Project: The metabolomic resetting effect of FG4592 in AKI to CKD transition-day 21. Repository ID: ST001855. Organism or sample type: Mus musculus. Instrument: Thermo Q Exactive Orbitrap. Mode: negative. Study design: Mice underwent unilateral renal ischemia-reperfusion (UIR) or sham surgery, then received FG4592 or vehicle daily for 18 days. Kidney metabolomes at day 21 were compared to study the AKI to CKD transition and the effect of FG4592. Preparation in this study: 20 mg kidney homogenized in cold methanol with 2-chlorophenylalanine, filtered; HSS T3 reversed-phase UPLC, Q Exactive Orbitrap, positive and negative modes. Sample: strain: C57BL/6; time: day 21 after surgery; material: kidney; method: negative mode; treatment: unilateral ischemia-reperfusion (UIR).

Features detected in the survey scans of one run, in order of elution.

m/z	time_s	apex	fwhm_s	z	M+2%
208.934	42	3.6e5	30	-	-
151.025	42	3.1e5	32	-	-
117.927	42	3.0e5	32	-	-
129.018	42	2.2e5	20	1	-
113.023	42	1.6e5	14	-	-
210.931	42	1.4e5	30	-	-
99.007	42	1.2e5	18	-	-
119.034	42	1.1e5	15	-	-
141.029	42	1.0e5	39	-	-
112.014	42	8.4e4	25	-	-
154.050	42	7.1e4	52	-	-
218.963	42	4.3e4	21	-	-
132.065	42	3.7e4	20	-	-
170.081	42	3.6e4	35	-	-
176.046	42	2.9e4	10	-	-
144.065	42	2.6e5	14	-	-
164.034	42	6.4e4	40	-	-
185.092	42	3.2e4	21	-	-
286.912	43	9.4e4	27	-	-
238.870	43	3.1e4	21	-	-
200.092	43	3.0e4	24	-	-
134.046	43	5.1e5	2	-	-
130.050	43	2.9e5	14	-	-
123.007	43	1.3e5	20	-	-
181.050	43	9.1e4	45	-	-
153.018	43	6.6e4	39	-	-
152.045	43	4.5e4	15	-	-
193.910	43	3.3e4	7	-	-
179.045	43	2.9e4	21	-	-
129.054	44	1.6e5	16	-	-
274.881	44	1.4e5	32	-	-
176.894	44	3.0e4	15	-	-
122.023	44	4.1e5	14	-	-
274.888	44	3.0e4	14	-	-
159.084	44	3.8e4	37	-	-
143.053	44	2.8e4	25	-	-
171.076	45	6.1e4	51	-	-
206.082	45	2.6e4	19	-	-
134.046	45	5.3e5	5	-	-
125.034	45	2.6e5	3	-	-
114.933	45	1.2e5	21	-	-
149.023	45	7.1e4	49	-	-
163.039	45	6.5e4	38	-	-
162.030	45	3.1e4	24	-	-
168.066	45	2.8e4	34	-	-
273.884	45	3.5e5	32	-	-
142.050	45	3.4e5	6	-	-
144.065	45	2.5e5	2	1	-
162.019	45	1.5e5	40	-	-
215.032	45	5.9e4	30	-	-
186.113	45	5.5e4	40	-	-
118.931	45	2.7e4	7	-	-
158.081	46	4.0e5	21	-	-
190.014	46	6.4e4	43	-	-
177.902	46	3.9e4	32	-	-
87.007	46	4.0e5	8	-	-
127.014	46	2.2e5	1	-	-
232.924	46	5.6e4	26	-	-
186.076	46	3.1e4	38	-	-
364.889	47	2.6e4	1	-	-
130.050	47	2.5e5	4	-	-
253.093	47	5.1e4	47	-	-
313.931	47	4.1e4	27	-	-
112.984	47	5.0e5	6	-	-
131.034	47	2.3e5	19	-	-
165.018	47	1.2e5	36	1	-
198.076	48	2.6e4	31	-	-
172.957	49	2.1e5	31	-	-
184.061	49	5.7e4	45	-	-
352.858	49	4.2e4	29	-	-
125.034	49	2.2e5	2	-	-
194.896	49	6.1e4	3	-	-
87.007	49	4.0e5	2	-	-
124.039	49	3.7e5	140	-	-
127.014	49	2.1e5	3	-	-
118.925	49	8.7e4	32	-	-
235.953	49	7.7e4	30	-	-
88.002	49	5.1e4	43	-	-
144.065	49	2.5e5	3	-	-
100.002	49	4.7e4	7	-	-
196.903	50	3.6e5	33	-	-
116.034	50	2.8e5	19	-	-
196.909	50	1.2e5	33	-	-
123.027	50	3.9e4	32	-	-
132.922	50	3.5e4	34	-	-
227.960	50	2.6e4	3	-	-
121.028	50	4.1e5	3	-	-
127.014	50	2.3e5	11	-	-
150.041	50	2.6e4	2	-	-
116.070	50	3.4e5	5	-	-
130.050	50	2.5e5	1	-	-
129.054	50	1.7e5	6	-	-
113.023	50	1.6e5	14	-	-
147.065	50	5.1e4	35	-	-
288.909	50	4.4e4	24	-	-
132.011	50	2.6e4	18	-	-
112.984	51	4.7e5	24	-	-
166.050	51	6.9e4	46	-	-
350.861	51	2.6e5	32	-	-
131.034	51	2.1e5	2	-	-
